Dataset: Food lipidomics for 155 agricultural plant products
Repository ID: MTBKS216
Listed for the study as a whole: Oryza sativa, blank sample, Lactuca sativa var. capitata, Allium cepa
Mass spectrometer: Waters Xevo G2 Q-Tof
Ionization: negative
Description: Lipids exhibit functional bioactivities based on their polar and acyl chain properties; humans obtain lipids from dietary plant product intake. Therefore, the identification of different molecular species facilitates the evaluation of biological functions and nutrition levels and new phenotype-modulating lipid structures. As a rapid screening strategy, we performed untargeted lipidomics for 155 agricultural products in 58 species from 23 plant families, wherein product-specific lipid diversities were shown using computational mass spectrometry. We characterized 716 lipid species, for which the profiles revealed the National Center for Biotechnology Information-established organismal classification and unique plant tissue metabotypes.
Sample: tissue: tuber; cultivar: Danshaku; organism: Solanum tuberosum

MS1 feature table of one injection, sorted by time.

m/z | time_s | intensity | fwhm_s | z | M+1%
695.475 | 681 | 2.7e2 | 2 | - | -
119.945 | 681 | 1.6e2 | 2 | - | -
159.981 | 681 | 2.8e2 | 1 | - | -
187.937 | 681 | 2.0e2 | 4 | - | -
671.471 | 682 | 4.3e2 | 1 | - | -
322.709 | 682 | 3.9e2 | 2 | - | -
255.824 | 682 | 2.4e2 | 2 | - | -
106.041 | 682 | 2.2e2 | 1 | - | -
243.896 | 682 | 2.8e2 | 1 | - | -
137.029 | 682 | 1.1e2 | 2 | - | -
144.879 | 682 | 4.8e2 | 2 | - | -
162.890 | 682 | 1.2e2 | 2 | - | -
138.023 | 683 | 2.3e2 | 1 | - | -
318.714 | 683 | 1.2e2 | 2 | - | -
322.718 | 683 | 3.8e2 | 4 | - | -
119.949 | 683 | 1.2e2 | 2 | - | -
162.839 | 683 | 1.2e2 | 4 | - | -
320.718 | 683 | 3.7e2 | 2 | - | -
127.050 | 684 | 3.4e2 | 3 | - | -
693.432 | 684 | 2.9e2 | 1 | - | -
324.717 | 684 | 2.3e2 | 3 | - | -
319.226 | 684 | 1.3e2 | 3 | - | -
671.456 | 684 | 2.8e2 | 2 | - | -
695.465 | 685 | 3.8e2 | 4 | - | -
182.838 | 685 | 1.7e2 | 2 | - | -
669.451 | 686 | 1.6e2 | 2 | - | -
245.894 | 686 | 1.4e2 | 2 | - | -
318.717 | 686 | 1.6e2 | 3 | - | -
243.901 | 686 | 3.6e2 | 2 | - | -
146.878 | 686 | 2.0e2 | 2 | - | -
146.965 | 687 | 4.7e2 | 9 | - | -
144.881 | 687 | 3.7e2 | 2 | - | -
288.753 | 687 | 1.2e2 | 2 | - | -
430.626 | 687 | 1.3e2 | 2 | - | -
695.453 | 687 | 3.1e2 | 2 | - | -
123.059 | 687 | 2.5e2 | 1 | - | -
187.943 | 688 | 2.0e2 | 3 | - | -
182.840 | 688 | 1.9e2 | 1 | - | -
219.847 | 688 | 4.2e2 | 2 | - | -
324.711 | 688 | 1.6e2 | 3 | - | -
142.884 | 689 | 3.0e2 | 2 | - | -
669.452 | 689 | 1.3e2 | 2 | - | -
300.203 | 689 | 2.2e2 | 2 | - | -
136.051 | 689 | 1.1e2 | 2 | - | -
144.923 | 690 | 2.0e2 | 1 | - | -
485.282 | 690 | 1.9e2 | 2 | - | -
695.468 | 690 | 3.2e2 | 3 | - | -
106.041 | 690 | 1.3e2 | 2 | - | -
197.809 | 690 | 4.2e2 | 2 | - | -
119.947 | 690 | 1.9e2 | 2 | - | -
144.881 | 691 | 4.0e2 | 4 | - | -
257.817 | 691 | 2.0e2 | 2 | - | -
221.844 | 691 | 2.7e2 | 2 | - | -
243.949 | 691 | 1.9e2 | 3 | - | -
195.815 | 692 | 3.4e2 | 1 | - | -
322.715 | 693 | 4.4e2 | 1 | - | -
320.714 | 693 | 3.8e2 | 8 | - | -
136.048 | 693 | 2.8e2 | 2 | - | -
146.965 | 693 | 4.6e2 | 5 | - | -
693.444 | 693 | 1.6e2 | 2 | - | -
318.721 | 693 | 1.4e2 | 2 | - | -
102.935 | 693 | 1.0e2 | 2 | - | -
243.898 | 693 | 4.1e2 | 2 | - | -
160.050 | 693 | 3.9e2 | 2 | - | -
142.883 | 693 | 3.4e2 | 2 | - | -
182.835 | 693 | 1.8e2 | 3 | - | -
318.715 | 694 | 2.2e2 | 1 | - | -
201.958 | 694 | 2.2e2 | 2 | - | -
300.209 | 694 | 1.4e2 | 2 | - | -
671.473 | 695 | 3.8e2 | 2 | - | -
187.938 | 695 | 1.6e2 | 3 | - | -
160.890 | 695 | 1.2e2 | 4 | - | -
219.845 | 695 | 4.0e2 | 2 | - | -
139.004 | 695 | 2.2e2 | 2 | - | -
107.025 | 696 | 1.5e2 | 3 | - | -
123.053 | 696 | 2.4e2 | 1 | - | -
122.036 | 696 | 1.3e2 | 3 | - | -
160.894 | 697 | 2.4e2 | 2 | - | -
101.935 | 697 | 1.5e2 | 3 | - | -
219.847 | 697 | 3.4e2 | 2 | - | -
257.823 | 698 | 1.5e2 | 2 | - | -
221.842 | 698 | 3.1e2 | 1 | - | -
130.038 | 698 | 2.3e2 | 2 | - | -
123.054 | 698 | 2.4e2 | 5 | - | -
324.718 | 698 | 1.7e2 | 2 | - | -
669.442 | 698 | 1.3e2 | 2 | - | -
201.955 | 698 | 2.3e2 | 2 | - | -
197.807 | 699 | 4.3e2 | 1 | - | -
697.465 | 699 | 1.4e2 | 2 | - | -
189.857 | 699 | 2.4e2 | 2 | - | -
243.901 | 699 | 2.4e2 | 2 | - | -
134.034 | 699 | 1.3e2 | 2 | - | -
255.818 | 699 | 1.3e2 | 1 | - | -
150.069 | 699 | 1.2e2 | 1 | - | -
322.709 | 700 | 4.6e2 | 3 | - | -
320.712 | 700 | 3.2e2 | 1 | - | -
109.041 | 700 | 3.9e2 | 2 | - | -
119.945 | 700 | 1.4e2 | 3 | - | -
318.719 | 700 | 2.6e2 | 3 | - | -
113.000 | 700 | 2.2e2 | 2 | - | -
199.803 | 700 | 2.3e2 | 3 | - | -
324.965 | 700 | 1.5e2 | 1 | - | -
245.946 | 701 | 2.6e2 | 2 | - | -
671.457 | 701 | 4.1e2 | 1 | - | -
136.051 | 701 | 3.2e2 | 2 | - | -
182.836 | 701 | 1.1e2 | 2 | - | -
288.753 | 702 | 1.5e2 | 2 | - | -
137.003 | 702 | 1.2e2 | 2 | - | -
322.714 | 702 | 4.9e2 | 2 | - | -
134.034 | 702 | 2.2e2 | 3 | - | -
102.933 | 702 | 1.4e2 | 2 | - | -
695.469 | 703 | 3.4e2 | 3 | - | -
243.899 | 703 | 2.8e2 | 3 | - | -
107.025 | 703 | 3.6e2 | 2 | - | -
201.957 | 703 | 2.2e2 | 3 | - | -
255.820 | 703 | 1.0e2 | 2 | - | -
699.501 | 704 | 2.3e2 | 3 | - | -
146.922 | 704 | 1.8e2 | 3 | - | -
219.848 | 704 | 4.4e2 | 2 | - | -
223.836 | 704 | 1.3e2 | 2 | - | -
199.809 | 704 | 2.5e2 | 1 | - | -
120.056 | 704 | 1.6e2 | 3 | - | -
318.722 | 704 | 2.0e2 | 1 | - | -
119.946 | 704 | 1.5e2 | 2 | - | -
134.861 | 705 | 2.6e2 | 1 | - | -
123.055 | 705 | 4.5e2 | 1 | - | -
157.936 | 705 | 2.4e2 | 1 | - | -
142.882 | 705 | 3.3e2 | 2 | - | -
257.817 | 705 | 2.2e2 | 2 | - | -
261.891 | 705 | 1.8e2 | 1 | - | -
121.038 | 705 | 2.2e2 | 4 | - | -
146.878 | 705 | 1.3e2 | 2 | - | -
137.031 | 706 | 4.9e2 | 2 | - | -
197.808 | 706 | 4.5e2 | 2 | - | -
756.450 | 706 | 1.5e2 | 1 | - | -
144.883 | 706 | 4.4e2 | 4 | - | -
320.721 | 706 | 4.2e2 | 2 | - | -
195.813 | 706 | 3.4e2 | 5 | - | -
324.717 | 707 | 2.1e2 | 6 | - | -
693.442 | 707 | 2.1e2 | 3 | - | -
197.804 | 707 | 3.6e2 | 2 | - | -
106.039 | 707 | 1.2e2 | 2 | - | -
159.975 | 707 | 1.2e2 | 2 | - | -
671.460 | 708 | 3.6e2 | 4 | - | -
201.955 | 708 | 1.2e2 | 2 | - | -
221.843 | 708 | 2.2e2 | 3 | - | -
318.712 | 708 | 1.0e2 | 3 | - | -
197.805 | 708 | 2.8e2 | 3 | - | -
322.712 | 709 | 2.9e2 | 2 | - | -
142.882 | 709 | 2.9e2 | 5 | - | -
191.861 | 709 | 2.6e2 | 1 | - | -
106.041 | 709 | 2.2e2 | 3 | - | -
324.713 | 709 | 2.1e2 | 2 | - | -
122.034 | 709 | 1.3e2 | 2 | - | -
130.038 | 710 | 1.1e2 | 2 | - | -
107.026 | 710 | 2.4e2 | 1 | - | -
138.014 | 710 | 1.9e2 | 2 | - | -
134.895 | 711 | 1.8e2 | 1 | - | -
219.846 | 711 | 3.6e2 | 1 | - | -
322.707 | 712 | 4.6e2 | 2 | - | -
693.455 | 712 | 1.5e2 | 2 | - | -
195.807 | 712 | 2.7e2 | 2 | - | -
125.035 | 712 | 1.3e2 | 1 | - | -
201.957 | 712 | 1.1e2 | 2 | - | -
319.230 | 713 | 1.2e2 | 2 | - | -
485.273 | 713 | 1.0e2 | 3 | - | -
197.807 | 713 | 4.7e2 | 5 | - | -
182.841 | 713 | 3.0e2 | 3 | - | -
671.474 | 713 | 2.0e2 | 2 | - | -
137.032 | 714 | 1.6e2 | 1 | - | -
134.893 | 714 | 1.3e2 | 4 | - | -
187.939 | 715 | 3.4e2 | 2 | - | -
219.845 | 715 | 2.8e2 | 2 | - | -
146.939 | 715 | 1.5e2 | 1 | - | -
134.037 | 715 | 1.0e2 | 3 | - | -
146.969 | 715 | 4.5e2 | 4 | - | -
199.808 | 715 | 3.2e2 | 1 | - | -
130.989 | 715 | 1.3e2 | 2 | - | -
120.056 | 716 | 1.4e2 | 2 | - | -
144.882 | 716 | 3.7e2 | 1 | - | -
318.715 | 716 | 2.3e2 | 2 | - | -
187.940 | 716 | 2.7e2 | 1 | - | -
148.052 | 716 | 1.3e2 | 2 | - | -
162.844 | 716 | 1.0e2 | 2 | - | -
299.202 | 717 | 5.0e2 | 5 | - | -
195.810 | 717 | 2.7e2 | 3 | - | -
243.954 | 717 | 1.6e2 | 2 | - | -
199.802 | 718 | 2.1e2 | 2 | - | -
137.035 | 718 | 1.5e2 | 2 | - | -
134.033 | 718 | 1.3e2 | 2 | - | -
137.029 | 718 | 1.4e2 | 3 | - | -
119.943 | 718 | 1.1e2 | 2 | - | -
324.713 | 719 | 2.2e2 | 3 | - | -
671.465 | 719 | 3.4e2 | 5 | - | -
123.054 | 719 | 1.4e2 | 2 | - | -
136.894 | 719 | 1.0e2 | 2 | - | -
219.850 | 720 | 3.3e2 | 4 | - | -
138.022 | 720 | 2.4e2 | 2 | - | -
199.807 | 720 | 2.2e2 | 2 | - | -
197.806 | 720 | 3.4e2 | 3 | - | -
671.478 | 721 | 2.5e2 | 2 | - | -
171.069 | 721 | 1.2e2 | 1 | - | -
160.054 | 721 | 1.0e2 | 2 | - | -
195.808 | 721 | 3.1e2 | 2 | - | -
144.883 | 721 | 3.0e2 | 5 | - | -
107.025 | 721 | 1.5e2 | 2 | - | -
189.860 | 721 | 1.3e2 | 3 | - | -
221.842 | 722 | 3.2e2 | 1 | - | -
180.857 | 722 | 2.4e2 | 3 | - | -
135.053 | 722 | 1.3e2 | 2 | - | -
106.043 | 722 | 1.2e2 | 2 | - | -
245.891 | 722 | 1.1e2 | 2 | - | -
142.882 | 722 | 3.3e2 | 2 | - | -
288.756 | 723 | 1.1e2 | 1 | - | -
119.948 | 723 | 2.1e2 | 2 | - | -
695.471 | 723 | 2.8e2 | 3 | - | -
197.806 | 724 | 3.4e2 | 3 | - | -
100.937 | 724 | 2.8e2 | 1 | - | -
112.999 | 724 | 1.4e2 | 1 | - | -
199.803 | 725 | 2.0e2 | 2 | - | -
134.038 | 725 | 2.6e2 | 2 | - | -
318.716 | 725 | 2.0e2 | 2 | - | -
485.278 | 725 | 9.9e1 | 2 | - | -
142.874 | 726 | 5.0e2 | 2 | - | -
144.880 | 726 | 4.4e2 | 8 | - | -
195.809 | 726 | 2.3e2 | 3 | - | -
134.895 | 726 | 1.6e2 | 4 | - | -
324.713 | 726 | 3.9e2 | 5 | - | -
691.431 | 726 | 1.9e2 | 2 | - | -
695.458 | 727 | 3.0e2 | 1 | - | -
221.844 | 728 | 2.8e2 | 2 | - | -
319.218 | 728 | 1.4e2 | 4 | - | -
142.881 | 728 | 1.4e2 | 2 | - | -
137.033 | 728 | 1.4e2 | 2 | - | -
695.457 | 729 | 2.9e2 | 1 | - | -
243.902 | 729 | 2.8e2 | 1 | - | -
219.846 | 729 | 3.0e2 | 3 | - | -
300.199 | 729 | 1.6e2 | 1 | - | -
669.445 | 729 | 1.9e2 | 3 | - | -
257.814 | 729 | 1.3e2 | 1 | - | -
671.456 | 730 | 2.8e2 | 3 | - | -
197.808 | 731 | 4.1e2 | 2 | - | -
162.840 | 731 | 1.4e2 | 4 | - | -
221.841 | 731 | 2.8e2 | 2 | - | -
243.952 | 731 | 1.7e2 | 2 | - | -
693.454 | 731 | 1.7e2 | 2 | - | -
672.466 | 731 | 1.1e2 | 4 | - | -
195.813 | 731 | 3.2e2 | 1 | - | -
137.007 | 732 | 2.2e2 | 2 | - | -
142.882 | 732 | 2.5e2 | 3 | - | -
299.204 | 732 | 4.9e2 | 2 | - | -
231.933 | 732 | 2.4e2 | 2 | - | -
157.933 | 732 | 2.1e2 | 2 | - | -
146.879 | 732 | 1.8e2 | 5 | - | -
121.042 | 732 | 1.1e2 | 2 | - | -
187.938 | 732 | 2.3e2 | 5 | - | -
243.905 | 732 | 1.4e2 | 2 | - | -
199.804 | 733 | 1.6e2 | 2 | - | -
156.899 | 733 | 1.2e2 | 1 | - | -
148.050 | 733 | 1.6e2 | 2 | - | -
180.862 | 733 | 1.1e2 | 2 | - | -
144.880 | 734 | 2.7e2 | 3 | - | -
136.055 | 734 | 1.1e2 | 2 | - | -
226.895 | 734 | 1.8e2 | 1 | - | -
169.874 | 734 | 1.9e2 | 1 | - | -
124.050 | 734 | 1.1e2 | 1 | - | -
157.933 | 735 | 2.1e2 | 2 | - | -
121.038 | 735 | 1.6e2 | 3 | - | -
344.188 | 735 | 1.4e2 | 4 | - | -
139.053 | 735 | 1.3e2 | 4 | - | -
813.383 | 735 | 1.4e2 | 3 | - | -
669.459 | 735 | 1.3e2 | 1 | - | -
130.989 | 736 | 1.6e2 | 1 | - | -
137.029 | 736 | 1.5e2 | 2 | - | -
182.837 | 736 | 2.0e2 | 2 | - | -
320.710 | 736 | 4.1e2 | 3 | - | -
671.468 | 737 | 2.4e2 | 3 | 1 | 48
142.878 | 737 | 3.0e2 | 2 | - | -
106.043 | 738 | 2.0e2 | 1 | - | -
245.950 | 738 | 1.5e2 | 3 | - | -
299.202 | 738 | 4.8e2 | 4 | - | -
221.838 | 738 | 2.0e2 | 1 | - | -
695.458 | 738 | 1.7e2 | 1 | - | -
146.969 | 738 | 2.4e2 | 1 | - | -
107.025 | 739 | 1.1e2 | 2 | - | -
243.952 | 739 | 3.2e2 | 1 | - | -
144.879 | 739 | 3.9e2 | 3 | - | -
187.938 | 739 | 1.8e2 | 3 | - | -
159.977 | 739 | 1.8e2 | 1 | - | -
322.714 | 740 | 5.0e2 | 3 | - | -
693.443 | 740 | 1.7e2 | 1 | - | -
146.965 | 740 | 3.9e2 | 3 | - | -
123.053 | 740 | 1.9e2 | 1 | - | -
300.206 | 741 | 1.6e2 | 3 | - | -
119.944 | 741 | 2.6e2 | 1 | - | -
255.824 | 741 | 1.8e2 | 2 | - | -
136.050 | 741 | 1.8e2 | 1 | - | -
146.879 | 741 | 1.6e2 | 2 | - | -
344.185 | 741 | 1.1e2 | 2 | - | -
134.035 | 741 | 2.7e2 | 3 | - | -
243.899 | 742 | 2.6e2 | 2 | - | -
197.807 | 742 | 1.4e2 | 2 | - | -
191.862 | 742 | 1.0e2 | 2 | - | -
157.931 | 742 | 1.7e2 | 2 | - | -
299.202 | 742 | 4.6e2 | 1 | - | -
139.009 | 742 | 2.8e2 | 1 | - | -
672.479 | 742 | 1.5e2 | 3 | - | -
158.891 | 742 | 1.2e2 | 5 | - | -
144.878 | 743 | 3.4e2 | 3 | - | -
142.881 | 743 | 4.7e2 | 1 | - | -
143.952 | 743 | 1.2e2 | 3 | - | -
219.843 | 743 | 3.4e2 | 2 | - | -
221.842 | 743 | 2.4e2 | 3 | - | -
671.468 | 743 | 2.6e2 | 1 | - | -
130.040 | 744 | 3.3e2 | 1 | - | -
124.052 | 744 | 2.2e2 | 2 | - | -
119.948 | 744 | 1.9e2 | 1 | - | -
148.051 | 744 | 2.2e2 | 3 | - | -
669.444 | 744 | 1.8e2 | 2 | - | -
201.959 | 744 | 2.9e2 | 2 | - | -
696.464 | 744 | 2.3e2 | 3 | - | -
195.817 | 744 | 1.4e2 | 2 | - | -
187.943 | 745 | 3.3e2 | 3 | - | -
212.853 | 745 | 2.1e2 | 2 | - | -
142.884 | 745 | 4.0e2 | 1 | - | -
485.284 | 745 | 1.1e2 | 2 | - | -
255.819 | 746 | 1.7e2 | 3 | - | -
322.712 | 746 | 3.6e2 | 3 | - | -
300.205 | 746 | 2.9e2 | 2 | - | -
162.890 | 746 | 1.7e2 | 2 | - | -
159.889 | 746 | 1.6e2 | 2 | - | -
199.801 | 746 | 1.2e2 | 4 | - | -
139.005 | 747 | 1.9e2 | 2 | - | -
182.839 | 747 | 1.8e2 | 2 | - | -
324.716 | 747 | 3.1e2 | 1 | - | -
177.905 | 747 | 1.2e2 | 3 | - | -
320.713 | 747 | 4.5e2 | 5 | - | -
197.810 | 747 | 2.2e2 | 3 | - | -
243.949 | 748 | 1.7e2 | 2 | - | -
181.937 | 748 | 2.6e2 | 2 | - | -
123.054 | 748 | 1.8e2 | 4 | - | -
158.978 | 749 | 4.8e2 | 4 | - | -
169.876 | 749 | 1.1e2 | 3 | - | -
110.039 | 749 | 1.3e2 | 3 | - | -
187.941 | 749 | 2.0e2 | 3 | - | -
324.711 | 749 | 2.3e2 | 2 | - | -
101.935 | 750 | 2.2e2 | 1 | - | -
112.996 | 750 | 1.2e2 | 2 | - | -
300.208 | 750 | 2.2e2 | 1 | - | -
257.817 | 750 | 1.5e2 | 2 | - | -
160.844 | 750 | 1.1e2 | 3 | - | -
671.467 | 751 | 2.6e2 | 1 | - | -
318.716 | 751 | 2.4e2 | 1 | - | -
199.801 | 751 | 1.9e2 | 2 | - | -
320.716 | 751 | 3.3e2 | 1 | - | -
134.037 | 751 | 1.2e2 | 3 | - | -
142.884 | 751 | 2.9e2 | 1 | - | -
195.811 | 752 | 2.9e2 | 4 | - | -
201.962 | 752 | 1.2e2 | 2 | - | -
136.051 | 752 | 1.0e2 | 1 | - | -
144.881 | 752 | 4.3e2 | 1 | - | -
182.836 | 752 | 1.6e2 | 6 | - | -
299.199 | 753 | 3.2e2 | 7 | - | -
324.706 | 753 | 1.1e2 | 2 | - | -
123.054 | 753 | 2.2e2 | 4 | - | -
106.041 | 753 | 2.0e2 | 2 | - | -
156.893 | 753 | 1.4e2 | 2 | - | -
146.876 | 753 | 1.0e2 | 2 | - | -
693.447 | 753 | 2.2e2 | 2 | - | -
219.843 | 754 | 2.5e2 | 2 | - | -
144.879 | 754 | 2.8e2 | 2 | - | -
107.023 | 755 | 2.1e2 | 2 | - | -
134.035 | 755 | 2.9e2 | 1 | - | -
320.721 | 755 | 3.5e2 | 3 | - | -
160.893 | 755 | 1.5e2 | 2 | - | -
106.037 | 756 | 2.1e2 | 1 | - | -
119.947 | 756 | 2.0e2 | 3 | - | -
324.715 | 756 | 3.9e2 | 2 | - | -
197.807 | 756 | 2.4e2 | 1 | - | -
112.998 | 756 | 1.4e2 | 2 | - | -
243.904 | 757 | 2.4e2 | 3 | - | -
195.813 | 757 | 1.6e2 | 2 | - | -
671.472 | 758 | 2.5e2 | 3 | - | -
106.038 | 758 | 1.8e2 | 1 | - | -
130.043 | 758 | 1.4e2 | 2 | - | -
134.895 | 758 | 1.4e2 | 3 | - | -
121.039 | 758 | 2.6e2 | 2 | - | -
142.882 | 759 | 2.0e2 | 2 | - | -
671.445 | 759 | 1.7e2 | 2 | - | -
148.050 | 759 | 2.5e2 | 1 | - | -
219.848 | 759 | 2.4e2 | 3 | - | -
697.481 | 759 | 1.5e2 | 6 | - | -
695.472 | 759 | 3.5e2 | 4 | - | -
261.897 | 759 | 1.4e2 | 1 | - | -
695.457 | 760 | 3.5e2 | 3 | - | -
137.027 | 760 | 1.3e2 | 2 | - | -
320.720 | 760 | 4.0e2 | 3 | - | -
693.439 | 760 | 3.2e2 | 3 | - | -
671.466 | 760 | 2.9e2 | 2 | - | -
672.454 | 760 | 1.4e2 | 3 | - | -
